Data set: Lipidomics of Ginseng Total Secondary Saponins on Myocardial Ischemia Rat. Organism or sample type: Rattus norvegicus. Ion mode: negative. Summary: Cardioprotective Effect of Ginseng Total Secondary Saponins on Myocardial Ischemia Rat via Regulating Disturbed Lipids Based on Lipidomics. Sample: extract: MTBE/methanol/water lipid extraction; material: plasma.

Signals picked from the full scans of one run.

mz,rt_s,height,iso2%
748.570,1230,1.3e3,-
804.566,1234,1.3e3,-
792.533,1235,2.8e3,-
713.458,1236,1.9e3,-
678.501,1236,1.5e3,-
816.533,1238,2.1e3,-
821.568,1238,1.1e3,-
879.596,1239,2.0e3,-
847.584,1239,1.2e3,-
857.614,1239,1.1e3,-
966.664,1242,2.1e3,-
829.582,1242,1.6e3,-
855.581,1244,2.1e3,-
922.581,1244,2.0e3,-
886.556,1245,1.9e3,-
413.279,1245,1.5e3,-
845.568,1246,1.3e3,-
713.439,1246,8.0e2,-
805.581,1251,2.1e3,-
736.481,1252,1.6e3,-
894.549,1253,2.4e3,-
852.578,1254,2.2e3,-
714.461,1257,1.0e3,-
826.533,1259,1.2e3,-
855.663,1262,1.6e3,-
413.279,1262,1.3e3,-
831.661,1262,1.3e3,-
941.640,1264,2.0e3,-
713.441,1265,8.6e2,-
856.598,1267,2.1e3,-
742.540,1267,1.4e3,-
748.569,1267,1.3e3,-
829.582,1267,9.5e2,-
820.565,1268,1.4e3,-
855.581,1269,1.8e3,-
857.614,1269,1.5e3,-
966.664,1270,2.0e3,-
713.457,1271,1.5e3,-
601.394,1273,2.9e3,-
610.420,1273,2.0e3,-
